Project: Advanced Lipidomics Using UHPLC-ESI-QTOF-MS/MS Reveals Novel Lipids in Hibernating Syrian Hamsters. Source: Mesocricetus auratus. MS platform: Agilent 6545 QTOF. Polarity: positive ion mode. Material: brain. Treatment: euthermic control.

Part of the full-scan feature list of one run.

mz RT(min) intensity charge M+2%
880.652 10.13 1.5e3 1 -
599.460 10.13 1.5e3 - -
176.139 10.13 9.5e2 - -
898.498 10.13 7.7e2 - -
603.533 10.13 7.1e2 - -
806.638 10.14 6.2e3 1 18
738.545 10.14 6.0e3 1 -
858.598 10.14 4.2e3 1 20
737.553 10.14 3.8e3 - -
782.508 10.14 1.6e3 1 -
1556.062 10.14 1.4e3 1 -
784.582 10.14 1.3e3 - -
815.529 10.14 1.0e3 - -
842.682 10.14 9.5e2 - -
934.700 10.14 9.0e2 1 -
880.697 10.14 8.4e2 - -
254.139 10.14 7.8e2 - -
449.395 10.14 7.0e2 - -
1512.098 10.16 3.7e3 1 44
574.515 10.16 2.3e3 1 -
1534.080 10.16 1.6e3 1 -
828.496 10.16 1.3e3 1 -
992.519 10.16 8.8e2 - -
383.270 10.16 7.9e2 - -
777.647 10.18 5.9e3 1 15
799.628 10.18 1.6e3 1 -
1578.045 10.18 1.4e3 1 -
627.534 10.18 1.4e3 1 -
175.119 10.18 9.0e2 - -
870.477 10.18 8.3e2 - -
809.652 10.18 8.2e2 - -
728.594 10.18 7.6e2 - -
1195.281 10.18 7.3e2 2 -
400.344 10.18 7.3e2 - -
1591.555 10.18 7.2e2 - -
100.112 10.18 7.1e2 - -
806.509 10.19 6.3e3 1 18
792.622 10.19 5.7e3 - -
1558.079 10.19 5.0e3 1 46
794.611 10.19 4.5e3 1 -
1580.062 10.19 4.2e3 1 37
1602.044 10.19 3.5e3 1 57
552.535 10.19 2.9e3 1 -
410.323 10.19 2.5e3 - -
830.681 10.19 2.3e3 1 -
760.526 10.19 1.9e3 1 -
824.556 10.19 1.8e3 1 -
920.515 10.19 1.6e3 1 -
910.509 10.19 1.5e3 1 -
772.625 10.19 1.5e3 - -
1207.283 10.19 1.2e3 2 -
1554.143 10.19 1.1e3 1 -
727.582 10.19 8.5e2 - -
1580.561 10.19 8.2e2 - -
764.595 10.19 7.0e2 - -
444.308 10.21 2.3e3 - -
798.540 10.21 2.1e3 1 -
714.543 10.21 1.8e3 1 -
784.665 10.21 1.8e3 1 -
534.524 10.21 1.7e3 1 -
852.509 10.21 1.4e3 1 -
714.585 10.21 8.9e2 - -
830.630 10.21 8.7e2 - -
848.643 10.21 8.4e2 - -
1268.825 10.21 8.2e2 - -
671.603 10.21 7.7e2 - -
792.671 10.23 6.0e3 1 17
457.321 10.23 5.7e3 1 10
894.520 10.23 5.0e3 1 -
437.352 10.23 3.3e3 - -
1006.740 10.23 2.0e3 1 26
855.510 10.23 1.3e3 - -
445.305 10.23 9.1e2 - -
471.322 10.23 8.3e2 - -
1578.225 10.23 7.8e2 1 -
835.667 10.23 7.7e2 - -
864.625 10.23 7.6e2 - -
1680.162 10.23 7.1e2 - -
776.559 10.24 5.9e3 1 20
890.638 10.24 5.5e3 1 30
150.113 10.24 1.8e3 - -
772.571 10.24 1.8e3 - -
872.674 10.24 1.0e3 - -
642.612 10.24 7.9e2 - -
872.629 10.24 7.6e2 - -
729.527 10.24 7.3e2 - -
976.522 10.24 7.2e2 - -
934.602 10.26 5.1e3 1 25
415.274 10.26 2.6e3 - -
767.603 10.26 2.3e3 - -
411.317 10.26 1.0e3 - -
648.627 10.26 7.9e2 - -
816.633 10.26 7.5e2 - -
498.488 10.28 2.2e3 - -
814.622 10.28 2.1e3 - -
759.634 10.28 1.3e3 - -
897.497 10.28 1.3e3 - -
842.637 10.28 1.1e3 1 -
1016.605 10.28 1.1e3 1 -
515.348 10.28 9.9e2 - -
